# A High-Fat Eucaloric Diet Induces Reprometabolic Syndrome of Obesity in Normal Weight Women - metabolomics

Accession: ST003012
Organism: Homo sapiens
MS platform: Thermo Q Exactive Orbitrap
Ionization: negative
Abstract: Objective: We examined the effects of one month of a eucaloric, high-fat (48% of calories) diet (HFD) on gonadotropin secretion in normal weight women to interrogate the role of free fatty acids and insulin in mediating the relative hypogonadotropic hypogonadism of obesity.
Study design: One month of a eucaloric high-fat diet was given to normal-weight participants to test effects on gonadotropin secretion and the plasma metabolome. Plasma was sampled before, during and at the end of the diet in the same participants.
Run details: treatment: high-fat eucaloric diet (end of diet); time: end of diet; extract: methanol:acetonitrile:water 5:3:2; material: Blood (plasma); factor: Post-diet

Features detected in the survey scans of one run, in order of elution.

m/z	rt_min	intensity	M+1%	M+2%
471.191	2.10	3.6e4	-	-
403.253	2.11	3.1e5	-	-
283.192	2.11	3.0e5	16	-
566.348	2.11	2.4e5	38	-
282.208	2.11	3.0e5	21	-
339.236	2.11	8.0e4	-	-
333.210	2.11	6.6e4	-	-
357.229	2.11	6.2e4	-	-
359.263	2.12	2.4e5	28	-
509.331	2.12	7.8e4	-	-
497.168	2.12	7.0e4	-	-
367.199	2.12	7.0e4	-	-
117.054	2.12	5.5e4	-	-
435.279	2.12	9.9e4	-	-
391.271	2.12	4.3e4	-	-
468.191	2.13	3.9e5	27	-
580.363	2.13	3.8e5	36	-
419.152	2.13	3.1e5	-	-
793.581	2.13	1.6e5	-	-
876.577	2.13	1.2e5	72	-
404.256	2.13	8.3e4	-	-
764.546	2.13	8.1e4	-	-
343.268	2.13	7.5e4	-	-
353.184	2.13	7.3e4	-	-
805.580	2.13	6.8e4	-	-
379.198	2.13	6.7e4	-	-
219.102	2.13	6.6e4	-	-
467.208	2.13	6.4e4	-	-
436.283	2.13	6.2e4	-	-
341.252	2.13	5.1e4	-	-
417.268	2.14	3.6e5	24	-
433.152	2.14	1.7e5	-	-
490.149	2.14	1.7e5	-	-
357.247	2.14	1.5e5	-	-
421.263	2.14	9.4e4	-	-
371.066	2.14	6.7e4	-	-
405.250	2.14	6.5e4	-	-
319.177	2.14	6.1e4	-	-
295.228	2.14	4.4e4	-	-
868.602	2.14	5.5e4	-	-
892.601	2.14	4.8e4	-	-
191.093	2.15	6.4e4	-	-
176.082	2.15	4.2e4	-	-
116.933	2.15	3.6e4	-	-
211.134	2.15	3.0e5	-	-
229.181	2.15	3.0e5	-	-
213.186	2.15	8.5e4	-	-
420.153	2.15	7.1e4	-	-
329.234	2.15	6.1e4	-	-
214.073	2.15	5.6e4	-	-
434.154	2.15	3.8e4	-	-
412.172	2.16	4.1e5	-	-
385.171	2.16	1.5e5	-	-
297.207	2.16	1.2e5	-	-
463.329	2.16	9.6e4	-	-
491.144	2.16	9.3e4	-	-
481.266	2.16	8.2e4	-	-
794.584	2.16	5.9e4	-	-
588.331	2.16	5.6e4	-	-
361.242	2.16	4.9e4	-	-
594.376	2.16	4.6e4	-	-
297.171	2.16	4.3e4	-	-
311.014	2.16	4.0e4	-	-
285.207	2.16	2.2e5	-	-
487.419	2.16	1.0e5	-	-
92.032	2.16	5.9e4	-	-
233.155	2.16	3.7e4	-	-
225.110	2.17	1.3e5	-	-
149.133	2.17	5.5e4	-	-
728.553	2.17	5.0e4	-	-
829.576	2.17	4.1e4	-	-
459.203	2.18	2.7e5	29	-
819.596	2.18	1.3e5	-	-
371.244	2.18	8.0e4	-	-
367.171	2.18	6.8e4	-	-
340.204	2.18	4.0e4	-	-
504.164	2.18	2.1e5	-	-
413.166	2.18	1.8e5	-	-
431.177	2.18	1.4e5	-	-
428.874	2.18	8.9e4	-	-
327.218	2.18	7.4e4	-	-
445.193	2.18	6.6e4	-	-
219.139	2.18	6.1e4	-	-
587.239	2.18	5.1e4	-	-
93.000	2.18	4.9e4	-	-
375.269	2.18	4.1e4	-	-
91.020	2.19	1.6e5	-	-
225.149	2.19	1.1e5	-	-
821.610	2.19	5.1e4	-	-
160.934	2.19	4.2e4	-	-
445.369	2.20	6.0e4	-	-
335.223	2.20	5.3e4	-	-
818.592	2.20	2.7e5	-	-
297.047	2.20	2.1e5	-	-
890.593	2.20	1.9e5	-	-
253.181	2.20	1.7e5	-	-
359.084	2.20	1.4e5	-	-
505.161	2.20	1.0e5	-	-
844.608	2.20	9.1e4	-	-
316.075	2.20	8.4e4	-	-
